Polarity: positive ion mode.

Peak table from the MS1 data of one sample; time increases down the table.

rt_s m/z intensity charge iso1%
446 141.000 7.7e0 - -
446 149.953 1.2e1 - -
448 112.957 1.4e1 - -
448 143.043 4.1e0 - -
449 100.511 1.1e1 - -
449 111.521 1.0e1 - -
449 142.961 7.1e0 - -
449 236.941 6.1e0 - -
449 251.131 3.0e0 - -
449 303.895 8.1e0 - -
449 112.519 7.4e0 - -
449 100.014 6.1e0 - -
449 151.954 3.0e0 - -
450 185.994 6.1e0 - -
450 176.972 5.1e0 - -
450 102.022 9.7e0 - -
450 100.009 4.1e0 - -
451 139.989 1.3e1 - -
451 101.510 4.1e0 - -
451 111.984 2.3e1 - -
451 102.089 6.1e0 - -
452 133.100 9.1e0 - -
452 213.153 1.2e1 - -
453 158.004 1.3e1 - -
453 171.999 1.1e1 - -
453 149.134 3.5e1 - -
453 177.125 1.8e1 - -
453 130.010 8.1e0 - -
453 208.941 4.1e0 - -
453 489.372 4.1e0 - -
454 100.511 1.6e1 - -
454 177.130 1.5e1 - -
454 117.966 8.1e0 - -
454 111.515 7.1e0 - -
454 269.074 5.7e0 - -
454 159.118 1.1e1 - -
454 426.169 7.1e0 - -
454 268.076 6.1e0 - -
455 387.170 2.4e1 - -
455 196.143 1.1e1 - -
455 211.146 6.0e0 - -
456 145.926 9.1e0 - -
456 102.012 6.1e0 - -
457 111.988 1.9e1 - -
457 126.962 8.1e0 - -
458 111.522 1.0e1 - -
458 114.973 9.1e0 - -
458 124.956 4.1e0 - -
458 184.989 1.3e1 - -
459 135.117 1.9e1 - -
459 280.097 1.1e1 - -
459 258.885 8.1e0 - -
459 197.159 3.1e1 - -
459 133.107 1.1e1 - -
459 127.966 5.1e0 - -
460 271.086 3.1e1 - -
460 482.238 3.0e1 - -
461 169.979 1.8e1 - -
461 149.136 1.4e1 - -
461 177.130 9.1e0 - -
461 100.013 7.1e0 - -
461 102.094 4.1e0 - -
461 143.109 3.0e0 - -
461 144.986 3.0e0 - -
462 137.134 1.0e1 - -
462 156.972 1.0e1 - -
462 281.089 4.1e0 - -
463 111.517 1.0e1 - -
463 277.092 4.1e0 - -
463 154.996 1.7e1 - -
463 140.994 1.2e1 - -
464 176.973 6.1e0 - -
464 165.989 4.1e0 - -
464 1251.726 2.0e0 - -
465 271.089 1.6e1 - -
465 180.145 7.5e0 - -
465 110.021 2.6e1 - -
465 127.961 5.1e0 - -
466 111.983 2.6e1 - -
466 113.016 7.1e0 - -
466 124.957 4.1e0 - -
467 146.979 5.1e0 - -
467 153.986 4.1e0 - -
467 262.873 4.1e0 - -
467 171.156 4.1e0 - -
468 102.093 6.9e0 - -
468 145.933 1.8e1 - -
468 125.978 3.0e0 - -
469 274.871 4.1e0 - -
470 117.962 1.2e1 - -
470 115.964 2.3e1 - -
471 100.509 1.8e1 - -
471 114.970 1.3e1 - -
471 201.011 1.1e1 - -
471 127.962 3.0e0 - -
471 102.507 3.0e0 - -
471 156.010 3.0e0 - -
471 680.296 3.0e0 - -
472 101.009 4.1e0 - -
472 143.035 4.1e0 - -
472 142.962 5.1e0 - -
473 157.999 1.5e1 - -
473 640.250 1.4e1 - -
473 143.965 1.2e1 - -
473 303.893 1.2e1 - -
473 117.938 8.9e0 - -
473 680.259 5.5e0 - -
473 607.319 8.1e0 - -
474 115.968 2.0e1 - -
474 124.959 4.4e0 - -
474 165.980 4.1e0 - -
474 445.294 3.0e0 - -
474 283.241 1.5e1 - -
474 184.991 1.5e1 - -
474 299.243 1.1e1 - -
475 171.990 1.6e1 - -
475 275.892 5.1e0 - -
475 487.272 3.0e0 - -
475 282.232 3.0e0 - -
476 130.010 1.2e1 - -
476 102.094 7.1e0 - -
476 529.307 5.1e0 - -
477 258.886 1.7e1 - -
477 146.994 2.0e0 - -
478 110.018 2.5e1 - -
478 199.990 8.1e0 - -
478 274.870 4.1e0 - -
479 111.984 2.2e1 - -
479 531.292 1.5e1 - -
479 154.990 1.8e1 - -
479 145.944 1.3e1 - -
479 568.327 1.2e1 - -
479 111.521 1.2e1 - -
479 100.012 9.1e0 - -
479 153.981 8.1e0 - -
479 101.009 3.0e0 - -
479 681.280 2.0e0 - -
480 114.970 9.1e0 - -
480 112.518 7.1e0 - -
480 163.990 4.1e0 - -
481 638.234 2.0e1 - -
482 273.221 6.1e0 - -
482 143.031 4.1e0 - -
482 110.518 4.1e0 - -
483 187.959 8.2e0 - -
483 303.887 8.1e0 - -
483 144.983 7.1e0 - -
483 158.007 1.6e1 - -
484 169.979 1.5e1 - -
484 146.977 2.0e0 - -
485 149.025 7.1e0 - -
485 130.011 8.1e0 - -
485 262.854 5.1e0 - -
485 167.984 2.0e0 - -
486 171.993 1.7e1 - -
486 187.969 5.1e0 - -
486 101.507 5.1e0 - -
486 140.993 1.2e1 - -
486 142.969 7.1e0 - -
486 102.017 6.1e0 - -
487 115.966 1.9e1 - -
487 113.016 7.1e0 - -
488 241.887 1.3e1 - -
488 126.965 5.1e0 - -
488 139.028 5.1e0 - -
488 110.521 4.1e0 - -
489 111.522 1.5e1 - -
489 549.329 8.1e0 - -
489 102.033 4.3e0 - -
490 111.984 3.2e1 - -
490 258.889 1.3e1 - -
490 208.949 5.1e0 - -
491 112.964 1.7e1 - -
491 201.000 7.1e0 - -
491 114.970 1.1e1 - -
491 153.014 4.1e0 - -
492 100.012 6.1e0 - -
492 147.961 5.1e0 - -
493 241.893 1.5e1 - -
493 165.987 9.1e0 - -
493 111.987 2.5e1 - -
493 275.892 4.1e0 - -
494 149.022 3.0e0 - -
494 153.001 5.1e0 - -
494 453.779 4.1e0 - -
494 167.995 3.0e0 - -
495 228.203 2.3e1 - -
495 113.015 8.9e0 - -
495 143.041 5.5e0 - -
495 102.033 5.1e0 - -
496 176.972 7.1e0 - -
496 159.962 1.3e1 - -
496 101.502 5.1e0 - -
497 158.005 1.9e1 - -
497 110.022 2.7e1 - -
498 228.200 2.3e1 - -
498 127.970 6.1e0 - -
500 169.978 2.0e1 - -
500 149.956 1.2e1 - -
500 167.989 5.1e0 - -
500 102.129 4.1e0 - -
500 101.076 3.1e0 - -
501 156.967 1.4e1 - -
501 143.955 8.7e0 - -
501 284.906 2.0e0 - -
502 171.995 1.5e1 - -
502 101.511 4.1e0 - -
502 166.985 3.0e0 - -
502 125.967 4.1e0 - -
503 176.984 4.7e0 - -
503 103.956 3.0e0 - -
503 111.984 2.3e1 - -
503 139.987 2.0e1 - -
503 140.996 7.1e0 - -
504 102.091 8.1e0 - -
504 117.966 7.2e0 - -
504 199.982 7.1e0 - -
504 223.987 5.1e0 - -
504 303.877 1.1e1 - -
504 100.010 7.1e0 - -
504 163.997 6.1e0 - -
505 246.868 3.0e0 - -
506 115.968 2.8e1 - -
506 102.013 7.2e0 - -
506 131.973 6.4e0 - -
506 101.506 6.1e0 - -
506 129.953 4.6e0 - -
506 124.955 4.1e0 - -
508 100.510 2.6e1 - -
508 117.958 9.2e0 - -
509 265.115 6.1e0 - -
509 178.996 5.1e0 - -
509 145.934 1.8e1 - -
509 171.996 1.6e1 - -
509 117.934 4.1e0 - -
510 370.841 3.0e0 - -
510 112.095 2.0e0 - -
510 163.991 3.0e0 - -
511 127.970 6.1e0 - -
511 142.998 6.1e0 - -
511 243.888 9.8e0 - -
512 139.984 2.0e1 - -
512 110.521 4.1e0 - -
512 124.959 5.1e0 - -
513 303.892 1.3e1 - -
513 286.895 8.1e0 - -
513 109.028 2.0e0 - -
513 158.006 1.8e1 - -
513 111.522 1.6e1 - -
514 117.963 1.0e1 - -
515 130.014 8.1e0 - -
516 112.959 1.4e1 - -
516 140.999 1.0e1 - -
517 100.017 3.0e0 - -
517 102.506 3.0e0 - -
517 145.935 1.6e1 - -
517 155.995 3.5e0 - -
518 253.922 6.1e0 - -
518 111.519 1.4e1 - -
518 110.525 5.1e0 - -
519 169.980 1.8e1 - -
520 126.961 6.1e0 - -
520 112.089 2.0e0 - -
521 213.885 5.1e0 - -
522 241.889 1.7e1 - -
522 163.993 6.1e0 - -
522 110.521 6.1e0 - -
523 115.963 1.4e1 - -
523 130.003 1.0e1 - -
524 153.128 3.0e0 - -
525 111.984 2.5e1 - -
525 111.521 1.9e1 - -
525 129.956 4.1e0 - -
525 154.990 2.0e1 - -
525 115.967 1.9e1 - -
525 126.957 8.1e0 - -
526 140.997 1.4e1 - -
526 101.509 6.4e0 - -
526 139.992 1.8e1 - -
526 199.986 6.1e0 - -
527 100.510 2.1e1 - -
527 171.996 1.7e1 - -
527 112.517 9.9e0 - -
527 102.099 4.1e0 - -
527 262.881 3.0e0 - -
527 129.976 4.1e0 - -
528 156.965 1.0e1 - -
529 110.020 3.1e1 - -
529 129.950 4.6e0 - -
530 165.983 8.5e0 - -
530 154.995 2.0e1 - -
530 153.015 5.1e0 - -
530 116.974 5.1e0 - -
531 169.981 1.8e1 - -
531 156.991 1.0e1 - -
531 140.959 9.3e0 - -
531 184.988 1.8e1 - -
531 144.981 6.1e0 - -
532 143.965 1.9e1 - -
532 303.889 1.3e1 - -
532 167.986 6.1e0 - -
532 127.968 5.1e0 - -
533 148.975 5.1e0 - -
533 145.932 1.6e1 - -
534 111.985 2.2e1 - -
534 130.003 8.1e0 - -
534 143.047 4.1e0 - -
534 129.962 4.1e0 - -
535 112.517 8.8e0 - -
535 169.977 1.6e1 - -
536 156.965 1.6e1 - -
536 139.989 2.5e1 - -
537 159.962 1.9e1 - -
537 159.969 1.2e1 - -
537 113.014 1.0e1 - -
537 101.009 5.1e0 - -
538 171.993 1.3e1 - -
538 124.961 5.1e0 - -
539 102.033 5.9e0 - -
539 633.185 2.0e0 - -
539 440.083 8.1e0 - -
539 126.969 7.1e0 - -
539 101.074 4.1e0 - -
540 115.964 1.9e1 - -
540 112.957 1.5e1 - -
540 101.070 8.8e0 - -
540 187.953 5.1e0 - -
540 143.042 3.0e0 - -
540 109.022 2.0e0 - -
540 404.213 2.7e1 - -
540 486.109 2.4e1 - -
541 182.980 1.9e1 - -
541 248.024 4.2e0 - -
541 130.009 6.1e0 - -
542 267.127 3.6e1 - -
542 140.996 1.2e1 - -
542 147.972 7.1e0 - -
542 247.008 5.1e0 - -
543 100.010 5.1e0 - -
543 149.951 6.1e0 - -
544 112.522 9.1e0 - -
544 388.829 4.1e0 - -
544 102.507 3.0e0 - -
545 139.986 2.6e1 - -
545 169.981 2.2e1 - -
545 259.885 4.1e0 - -
545 268.139 3.0e0 - -
545 119.963 2.0e0 - -
545 281.104 9.1e0 - -
545 117.934 6.1e0 - -
546 115.968 2.2e1 - -
546 489.263 6.1e0 - -
546 143.042 5.1e0 - -
546 127.043 3.0e0 - -
546 325.052 3.0e0 - -
546 404.211 3.0e1 - -
546 171.998 1.2e1 - -
547 156.967 1.4e1 - -
547 137.984 8.1e0 - -
547 130.014 1.1e1 - -
547 106.073 6.1e0 - -
548 154.989 1.7e1 - -
548 179.066 2.0e0 - -
548 433.238 2.1e1 - -
549 115.966 2.0e1 - -
549 131.971 6.1e0 - -
549 236.943 6.1e0 - -
549 282.916 4.1e0 - -
549 109.019 3.0e0 - -
549 182.985 2.0e1 - -
549 113.019 7.3e0 - -
549 114.972 7.1e0 - -
549 110.976 2.0e0 - -
550 111.986 2.0e1 - -
550 114.018 2.0e0 - -
551 425.148 7.9e0 - -
551 117.959 1.1e1 - -
551 236.943 6.1e0 - -
552 101.008 3.0e0 - -
552 139.990 2.3e1 - -
553 154.997 2.1e1 - -
553 102.130 5.1e0 - -
553 126.959 5.1e0 - -
553 101.511 5.1e0 - -
553 111.521 1.9e1 - -
553 171.993 1.5e1 - -
553 242.014 3.0e0 - -
554 267.134 1.6e1 - -
554 101.078 6.1e0 - -
554 262.862 4.1e0 - -
555 125.961 3.0e0 - -
555 159.970 1.8e1 - -
555 484.117 2.0e0 - -
556 114.018 4.1e0 - -
557 337.272 3.0e0 - -
557 114.974 1.2e1 - -
558 109.523 2.0e0 - -
558 241.892 2.0e1 - -
558 181.010 3.0e0 - -
559 111.986 2.0e1 - -
